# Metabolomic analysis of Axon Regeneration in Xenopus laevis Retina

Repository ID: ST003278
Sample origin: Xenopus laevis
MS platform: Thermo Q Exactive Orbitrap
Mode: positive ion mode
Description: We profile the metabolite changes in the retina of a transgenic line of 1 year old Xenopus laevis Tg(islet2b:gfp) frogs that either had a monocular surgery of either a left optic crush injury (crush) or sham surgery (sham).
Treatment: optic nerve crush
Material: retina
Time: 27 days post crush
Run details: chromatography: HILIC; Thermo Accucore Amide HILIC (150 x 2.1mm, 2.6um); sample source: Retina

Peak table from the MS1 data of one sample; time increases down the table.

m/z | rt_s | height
148.0965 | 160 | 7.7e5
160.1329 | 160 | 7.6e5
350.1659 | 160 | 7.5e5
242.2836 | 160 | 7.4e5
331.2083 | 160 | 7.4e5
366.2912 | 160 | 7.2e5
387.0861 | 160 | 7.1e5
97.0400 | 160 | 7.1e5
372.2582 | 160 | 6.8e5
312.3618 | 160 | 6.6e5
698.4224 | 160 | 6.6e5
270.3148 | 160 | 6.6e5
114.1108 | 160 | 6.2e5
277.0772 | 160 | 6.2e5
493.3124 | 160 | 6.2e5
155.1442 | 160 | 6.2e5
371.0915 | 160 | 6.1e5
478.2918 | 160 | 6.1e5
338.2600 | 160 | 6.1e5
101.1076 | 160 | 6.0e5
472.3623 | 160 | 5.9e5
409.1824 | 160 | 5.8e5
553.3123 | 160 | 5.8e5
90.0917 | 160 | 5.6e5
278.2321 | 160 | 5.6e5
340.3202 | 160 | 5.5e5
322.1347 | 160 | 5.5e5
597.3387 | 160 | 5.4e5
393.2084 | 160 | 5.4e5
146.9801 | 160 | 5.3e5
564.3578 | 160 | 5.2e5
347.1299 | 160 | 5.1e5
495.0894 | 160 | 4.9e5
71.0821 | 160 | 4.8e5
158.1537 | 160 | 4.6e5
368.3514 | 160 | 4.5e5
506.3234 | 160 | 4.5e5
587.2733 | 160 | 4.2e5
449.2863 | 160 | 4.2e5
330.3147 | 160 | 4.1e5
453.2085 | 160 | 4.1e5
334.2864 | 160 | 4.1e5
326.2530 | 160 | 3.9e5
675.3253 | 160 | 3.8e5
90.9770 | 160 | 3.8e5
400.3049 | 160 | 3.8e5
350.3256 | 160 | 3.7e5
434.2657 | 160 | 3.6e5
200.2369 | 160 | 3.6e5
295.0876 | 160 | 3.6e5
340.2570 | 160 | 3.5e5
685.3909 | 160 | 3.4e5
291.2156 | 160 | 3.4e5
110.0714 | 160 | 3.3e5
437.2346 | 160 | 3.3e5
742.4490 | 160 | 3.2e5
286.3098 | 160 | 3.2e5
483.2471 | 160 | 3.1e5
496.0928 | 160 | 3.0e5
481.2608 | 160 | 2.9e5
405.0526 | 160 | 2.8e5
537.3385 | 160 | 2.8e5
550.3492 | 160 | 2.8e5
159.1126 | 160 | 2.7e5
202.1797 | 160 | 2.7e5
403.1924 | 160 | 2.6e5
753.5167 | 160 | 2.5e5
581.3645 | 160 | 2.4e5
557.1778 | 160 | 2.4e5
172.1692 | 160 | 2.3e5
354.2842 | 160 | 2.3e5
272.2941 | 160 | 2.2e5
193.1810 | 160 | 2.2e5
361.1457 | 160 | 2.1e5
210.1331 | 160 | 2.1e5
322.2945 | 160 | 2.1e5
283.1744 | 160 | 2.0e5
425.2863 | 160 | 2.0e5
608.3835 | 160 | 2.0e5
85.0765 | 160 | 2.0e5
602.2358 | 160 | 1.9e5
550.6267 | 160 | 1.8e5
796.5398 | 160 | 1.8e5
114.0663 | 160 | 1.8e5
615.3257 | 160 | 1.8e5
205.1907 | 160 | 1.7e5
525.2867 | 160 | 1.7e5
124.0869 | 160 | 1.7e5
386.2375 | 160 | 1.6e5
342.2114 | 160 | 1.6e5
652.4094 | 160 | 1.5e5
210.1695 | 160 | 1.5e5
474.2903 | 160 | 1.4e5
394.3223 | 160 | 1.4e5
113.1074 | 163 | 2.0e6
284.3387 | 163 | 5.9e5
284.3168 | 163 | 2.8e5
121.0163 | 163 | 1.8e5
79.9902 | 164 | 1.2e6
167.1539 | 171 | 1.8e6
125.1072 | 171 | 1.7e6
87.1002 | 171 | 1.3e6
233.2007 | 171 | 1.2e6
282.3148 | 171 | 1.1e6
263.0882 | 171 | 1.1e6
273.1665 | 171 | 9.5e5
79.9902 | 171 | 9.2e5
305.1563 | 171 | 8.3e5
217.1042 | 171 | 7.2e5
353.1444 | 171 | 7.2e5
261.1302 | 171 | 6.1e5
277.1133 | 171 | 4.6e5
203.1750 | 171 | 4.3e5
313.1977 | 171 | 4.0e5
331.2082 | 171 | 3.9e5
349.1822 | 171 | 3.9e5
242.2836 | 171 | 3.4e5
336.2734 | 171 | 3.4e5
155.1442 | 171 | 3.2e5
160.1329 | 171 | 3.1e5
103.0949 | 171 | 3.1e5
127.1229 | 171 | 3.0e5
312.2888 | 171 | 2.8e5
119.1179 | 171 | 2.3e5
296.2939 | 171 | 2.3e5
597.3384 | 171 | 2.2e5
641.3643 | 171 | 2.1e5
493.3122 | 171 | 2.1e5
114.1108 | 171 | 2.1e5
453.2084 | 171 | 2.1e5
129.1385 | 171 | 2.0e5
437.2346 | 171 | 2.0e5
321.1302 | 171 | 1.9e5
340.3202 | 171 | 1.6e5
587.2731 | 171 | 1.6e5
277.1043 | 171 | 1.5e5
330.3146 | 171 | 1.4e5
255.1561 | 171 | 1.4e5
228.2317 | 171 | 1.4e5
69.0453 | 172 | 1.6e6
102.1280 | 173 | 9.6e5
116.1070 | 173 | 3.5e5
144.9818 | 173 | 3.4e5
118.0862 | 173 | 3.0e5
215.1249 | 173 | 1.8e5
81.0452 | 174 | 2.4e6
110.0714 | 176 | 2.0e5
82.0530 | 177 | 2.2e6
336.3099 | 177 | 2.4e5
102.0552 | 178 | 1.1e6
88.1124 | 180 | 2.4e6
115.1230 | 180 | 2.3e6
69.0453 | 180 | 1.9e6
100.1123 | 180 | 1.8e6
105.1105 | 180 | 1.8e6
167.1538 | 180 | 1.4e6
228.2680 | 180 | 1.3e6
282.3147 | 180 | 1.3e6
346.3093 | 180 | 1.2e6
344.2268 | 180 | 1.1e6
118.1226 | 180 | 9.9e5
308.2422 | 180 | 9.7e5
388.2529 | 180 | 9.2e5
263.0881 | 180 | 8.7e5
576.4089 | 180 | 8.5e5
273.1663 | 180 | 8.4e5
620.4349 | 180 | 8.3e5
353.1442 | 180 | 7.5e5
326.3771 | 180 | 7.1e5
348.3250 | 180 | 6.6e5
182.1899 | 180 | 6.5e5
318.2783 | 180 | 6.1e5
305.1561 | 180 | 6.1e5
217.1041 | 180 | 5.9e5
368.4239 | 180 | 5.9e5
132.1017 | 180 | 5.8e5
366.2911 | 180 | 5.5e5
488.3567 | 180 | 5.5e5
664.4609 | 180 | 5.4e5
277.1132 | 180 | 5.1e5
116.1070 | 180 | 4.8e5
196.2055 | 180 | 4.7e5
336.2733 | 180 | 4.7e5
203.1749 | 180 | 4.5e5
520.3312 | 180 | 4.4e5
270.2784 | 180 | 4.4e5
393.2083 | 180 | 4.0e5
342.3356 | 180 | 3.9e5
71.0820 | 180 | 3.9e5
708.4866 | 180 | 3.8e5
522.3176 | 180 | 3.8e5
261.1301 | 180 | 3.6e5
610.3699 | 180 | 3.6e5
110.0714 | 180 | 3.6e5
270.3147 | 180 | 3.6e5
334.2861 | 180 | 3.5e5
371.0910 | 180 | 3.5e5
566.3436 | 180 | 3.4e5
374.3407 | 180 | 3.4e5
698.4220 | 180 | 3.2e5
153.1383 | 180 | 3.2e5
312.3615 | 180 | 2.9e5
654.3958 | 180 | 2.9e5
365.1562 | 180 | 2.8e5
553.3117 | 180 | 2.6e5
75.0940 | 180 | 2.4e5
91.0543 | 180 | 2.4e5
478.2914 | 180 | 2.4e5
272.2769 | 180 | 2.2e5
537.3383 | 180 | 2.0e5
302.2834 | 180 | 1.9e5
315.3077 | 180 | 1.9e5
536.3634 | 180 | 1.9e5
472.3618 | 180 | 1.8e5
388.3925 | 180 | 1.8e5
272.2939 | 180 | 1.8e5
742.4474 | 180 | 1.7e5
368.2881 | 180 | 1.7e5
568.3397 | 180 | 1.7e5
564.8882 | 180 | 1.7e5
87.7000 | 180 | 1.6e5
433.2824 | 180 | 1.6e5
183.1618 | 180 | 1.5e5
97.0399 | 181 | 2.1e6
125.1072 | 181 | 2.1e6
113.1074 | 181 | 1.8e6
100.0871 | 181 | 1.5e6
300.2008 | 181 | 9.8e5
532.3828 | 181 | 6.8e5
476.3053 | 181 | 6.0e5
212.1486 | 181 | 5.7e5
136.0502 | 181 | 4.8e5
114.1277 | 181 | 4.7e5
251.1846 | 181 | 4.4e5
444.3305 | 181 | 3.8e5
312.2887 | 181 | 3.4e5
127.1228 | 181 | 3.3e5
242.2835 | 181 | 3.3e5
338.2597 | 181 | 2.5e5
564.3570 | 181 | 2.0e5
495.0890 | 181 | 1.9e5
143.0812 | 181 | 1.9e5
277.0769 | 181 | 1.7e5
393.3808 | 181 | 1.6e5
206.1017 | 181 | 1.6e5
146.9800 | 181 | 1.5e5
91.8625 | 181 | 1.5e5
752.5129 | 182 | 2.3e5
789.3343 | 182 | 2.1e5
239.1481 | 182 | 1.4e5
432.2791 | 183 | 7.2e5
268.2110 | 183 | 4.1e5
320.2936 | 183 | 2.9e5
229.2713 | 183 | 2.1e5
314.3237 | 183 | 2.0e5
87.7052 | 183 | 1.7e5
258.2784 | 184 | 7.3e5
240.1798 | 184 | 6.7e5
301.3285 | 184 | 6.2e5
296.2423 | 184 | 5.8e5
328.2320 | 184 | 4.6e5
195.1222 | 184 | 3.4e5
337.1453 | 184 | 3.1e5
148.0964 | 184 | 3.0e5
347.3127 | 184 | 2.7e5
347.1296 | 184 | 1.5e5
332.2703 | 184 | 1.5e5
205.0788 | 184 | 1.4e5
477.3085 | 184 | 1.4e5
199.0006 | 184 | 1.4e5
71.0245 | 185 | 6.8e5
272.2575 | 185 | 1.8e5
350.3253 | 185 | 1.6e5
100.1123 | 187 | 2.2e6
114.0662 | 187 | 2.0e5
138.0659 | 191 | 1.5e6
102.1279 | 191 | 6.9e5
72.0813 | 191 | 6.8e5
96.0640 | 191 | 6.6e5
95.0243 | 191 | 5.6e5
122.0811 | 191 | 2.4e5
79.0295 | 191 | 1.9e5
149.0818 | 191 | 1.5e5
284.3217 | 192 | 2.5e5
69.0453 | 198 | 9.7e5
230.2471 | 198 | 3.1e5
233.2005 | 199 | 5.7e5
284.3222 | 199 | 3.4e5
337.1453 | 199 | 2.6e5
286.3095 | 199 | 2.4e5
282.3146 | 200 | 3.9e5
208.1174 | 200 | 3.8e5
284.3384 | 200 | 2.8e5
102.0915 | 201 | 1.7e6
105.0424 | 201 | 1.1e6
105.1105 | 201 | 2.9e5
300.3080 | 201 | 2.2e5
84.0578 | 205 | 6.5e5
74.0958 | 205 | 1.9e5
130.1588 | 207 | 1.1e6
102.1279 | 207 | 7.9e5
118.0862 | 207 | 2.4e5
126.1105 | 207 | 1.7e5
271.2734 | 208 | 1.1e6
299.3047 | 208 | 1.0e6
285.2891 | 208 | 1.0e6
69.0453 | 208 | 9.3e5
146.1171 | 208 | 9.2e5
313.3202 | 208 | 8.4e5
314.3042 | 208 | 6.9e5
88.1124 | 208 | 4.7e5
282.3147 | 208 | 4.0e5
316.3200 | 208 | 3.8e5
167.1538 | 208 | 3.1e5
153.1382 | 208 | 2.4e5
263.0880 | 208 | 1.9e5
284.3236 | 208 | 1.7e5
132.1017 | 209 | 3.3e5
74.0954 | 209 | 2.0e5
296.2938 | 209 | 1.4e5
83.0564 | 211 | 2.6e5
195.1487 | 213 | 6.9e5
139.1226 | 214 | 1.2e6
146.1172 | 214 | 7.8e5
102.1279 | 214 | 7.6e5
193.1331 | 214 | 4.2e5
127.1228 | 214 | 4.1e5
312.2158 | 214 | 1.9e5
278.2318 | 214 | 1.9e5
69.0453 | 215 | 8.3e5
250.2005 | 218 | 7.2e5
378.1970 | 218 | 6.6e5
222.1693 | 218 | 6.5e5
256.1747 | 218 | 4.9e5
199.0007 | 218 | 3.6e5
444.3305 | 218 | 2.0e5
522.3176 | 218 | 1.7e5
102.1279 | 221 | 7.9e5
138.0658 | 222 | 1.4e6
233.1740 | 222 | 2.6e5
101.1075 | 223 | 2.6e5
94.0654 | 226 | 6.0e5
80.0499 | 226 | 3.8e5
101.0711 | 226 | 3.3e5
100.0871 | 226 | 2.9e5
84.0578 | 227 | 7.0e5
69.0453 | 227 | 5.6e5
141.1382 | 228 | 2.6e6
101.1156 | 228 | 1.1e6
155.1175 | 228 | 7.6e5
124.1120 | 228 | 1.9e5
104.1072 | 229 | 2.3e6
91.1135 | 231 | 6.3e5
120.0555 | 231 | 3.4e5
84.0812 | 231 | 2.1e5
90.0917 | 232 | 4.9e5
98.0432 | 232 | 1.4e5
118.1226 | 234 | 2.6e6
94.0654 | 234 | 5.7e5
96.0559 | 236 | 3.4e5
138.0659 | 237 | 1.5e6
95.0243 | 237 | 6.1e5
94.0654 | 237 | 5.1e5
80.0499 | 237 | 4.3e5
100.0395 | 237 | 2.7e5
96.0640 | 238 | 6.7e5
222.1694 | 238 | 5.7e5
101.0711 | 238 | 3.4e5
138.1217 | 238 | 3.3e5
210.1694 | 238 | 1.4e5
141.1382 | 239 | 2.3e6
125.1072 | 239 | 1.6e6
101.1156 | 239 | 1.2e6
158.1535 | 239 | 1.1e6
143.1176 | 239 | 6.4e5
114.1107 | 239 | 4.6e5
343.2944 | 239 | 1.5e5
196.1439 | 239 | 1.5e5
210.1595 | 239 | 1.5e5
315.2633 | 239 | 1.4e5
97.0763 | 240 | 2.2e6
75.1003 | 240 | 1.4e6
88.1124 | 240 | 6.5e5
146.1172 | 240 | 6.5e5
69.0453 | 240 | 5.0e5
333.3333 | 240 | 2.4e5
282.3147 | 240 | 2.1e5
144.1380 | 240 | 1.8e5
83.0680 | 240 | 1.8e5
167.1538 | 240 | 1.7e5
166.1222 | 240 | 1.6e5
136.0503 | 244 | 4.3e5
69.0453 | 244 | 4.2e5
101.1161 | 245 | 5.9e5
101.0711 | 247 | 3.7e5
99.0919 | 247 | 2.2e5
84.0578 | 248 | 7.0e5
98.0796 | 248 | 1.4e5
80.0499 | 250 | 4.7e5
125.1072 | 252 | 1.4e6
